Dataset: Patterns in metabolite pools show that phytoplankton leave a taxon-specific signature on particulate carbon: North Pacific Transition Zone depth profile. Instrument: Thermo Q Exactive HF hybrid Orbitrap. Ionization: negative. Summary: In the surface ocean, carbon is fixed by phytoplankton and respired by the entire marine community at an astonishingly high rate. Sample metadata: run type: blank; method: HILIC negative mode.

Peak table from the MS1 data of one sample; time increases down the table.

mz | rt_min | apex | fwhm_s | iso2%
60.980 | 21.15 | 2.4e5 | 8 | -
61.028 | 21.17 | 2.2e5 | 13 | -
196.935 | 21.17 | 2.0e5 | 62 | -
186.078 | 21.17 | 1.3e5 | 8 | -
113.035 | 21.20 | 1.4e5 | 20 | -
308.884 | 21.20 | 1.3e5 | 7 | -
118.941 | 21.20 | 1.1e5 | 23 | -
144.975 | 21.22 | 2.7e5 | 24 | -
164.939 | 21.23 | 1.3e5 | 9 | -
100.039 | 21.23 | 1.3e5 | 15 | -
192.919 | 21.25 | 1.0e5 | 7 | -
93.008 | 21.28 | 2.6e5 | 8 | -
149.046 | 21.28 | 1.8e5 | 23 | -
177.078 | 21.28 | 1.3e5 | 19 | -
61.009 | 21.30 | 2.0e5 | 21 | -
60.974 | 21.31 | 1.9e5 | 18 | -
184.938 | 21.33 | 1.9e5 | 37 | -
61.009 | 21.33 | 1.9e5 | 16 | -
206.047 | 21.33 | 1.2e5 | 10 | -
98.966 | 21.34 | 1.7e5 | 40 | -
100.039 | 21.36 | 1.2e5 | 7 | -
167.057 | 21.36 | 1.2e5 | 12 | -
136.051 | 21.37 | 4.3e5 | 12 | -
137.035 | 21.37 | 1.5e5 | 15 | -
111.019 | 21.37 | 1.5e5 | 7 | -
96.008 | 21.37 | 1.2e5 | 20 | -
322.863 | 21.37 | 1.1e5 | 6 | -
66.009 | 21.39 | 2.7e5 | 12 | -
61.003 | 21.39 | 2.6e5 | 14 | -
74.024 | 21.39 | 1.9e5 | 29 | -
97.040 | 21.40 | 2.6e5 | 37 | -
171.139 | 21.40 | 1.4e5 | 47 | -
187.062 | 21.40 | 1.2e5 | 4 | -
113.035 | 21.40 | 1.2e5 | 6 | -
189.078 | 21.42 | 1.9e5 | 32 | -
60.979 | 21.42 | 1.8e5 | 9 | -
78.918 | 21.42 | 1.2e5 | 10 | -
143.070 | 21.42 | 9.7e4 | 7 | -
61.006 | 21.45 | 1.8e5 | 8 | -
285.879 | 21.45 | 1.6e5 | 8 | -
213.073 | 21.45 | 1.3e5 | 11 | -
61.002 | 21.47 | 4.4e5 | 7 | -
120.056 | 21.48 | 4.2e5 | 7 | -
61.018 | 21.48 | 4.0e5 | 20 | -
88.003 | 21.48 | 1.7e5 | 39 | -
227.542 | 21.50 | 2.3e5 | 18 | -
175.062 | 21.51 | 3.6e5 | 5 | -
60.957 | 21.51 | 3.5e5 | 27 | -
131.036 | 21.51 | 3.1e5 | 5 | -
130.040 | 21.51 | 2.8e5 | 33 | -
133.051 | 21.51 | 2.6e5 | 14 | -
82.040 | 21.51 | 2.5e5 | 7 | -
162.067 | 21.51 | 2.5e5 | 23 | -
121.040 | 21.51 | 1.9e5 | 13 | -
61.009 | 21.51 | 1.4e5 | 8 | -
139.050 | 21.51 | 1.3e5 | 10 | -
72.992 | 21.51 | 1.3e5 | 12 | -
184.968 | 21.53 | 9.9e4 | 10 | -
114.019 | 21.55 | 1.7e5 | 29 | -
249.977 | 21.55 | 1.3e5 | 33 | -
61.004 | 21.59 | 2.7e5 | 25 | -
60.974 | 21.59 | 2.2e5 | 47 | -
157.015 | 21.61 | 1.5e5 | 73 | -
255.901 | 21.62 | 1.8e5 | 34 | -
256.891 | 21.64 | 2.9e5 | 25 | -
196.867 | 21.64 | 1.9e5 | 31 | -
100.039 | 21.64 | 1.5e5 | 10 | -
227.538 | 21.67 | 2.0e5 | 13 | -
134.035 | 21.69 | 4.5e5 | 4 | -
107.024 | 21.69 | 3.6e5 | 5 | -
150.067 | 21.69 | 3.4e5 | 5 | -
65.013 | 21.69 | 3.3e5 | 39 | -
118.040 | 21.69 | 3.2e5 | 8 | -
108.019 | 21.69 | 3.2e5 | 8 | -
123.055 | 21.69 | 2.9e5 | 6 | -
171.067 | 21.69 | 2.9e5 | 12 | -
110.035 | 21.69 | 2.7e5 | 5 | -
111.019 | 21.69 | 2.6e5 | 6 | -
137.035 | 21.69 | 2.5e5 | 11 | -
125.035 | 21.69 | 2.5e5 | 4 | -
189.078 | 21.69 | 2.1e5 | 7 | -
147.067 | 21.69 | 2.1e5 | 30 | -
162.067 | 21.69 | 2.0e5 | 6 | -
111.055 | 21.69 | 2.0e5 | 22 | -
186.078 | 21.69 | 1.4e5 | 8 | -
161.046 | 21.69 | 1.4e5 | 7 | -
119.024 | 21.69 | 1.2e5 | 7 | -
151.039 | 21.69 | 8.3e4 | 8 | -
131.036 | 21.70 | 4.7e5 | 5 | -
122.035 | 21.70 | 4.6e5 | 5 | -
121.051 | 21.70 | 4.0e5 | 8 | -
121.040 | 21.70 | 2.4e5 | 8 | -
93.008 | 21.70 | 2.4e5 | 9 | -
99.019 | 21.70 | 2.2e5 | 5 | -
160.051 | 21.70 | 1.7e5 | 11 | -
90.009 | 21.70 | 1.1e5 | 7 | -
61.027 | 21.73 | 4.1e5 | 20 | -
194.868 | 21.73 | 1.6e5 | 20 | -
214.833 | 21.73 | 1.4e5 | 15 | -
305.875 | 21.73 | 1.3e5 | 18 | -
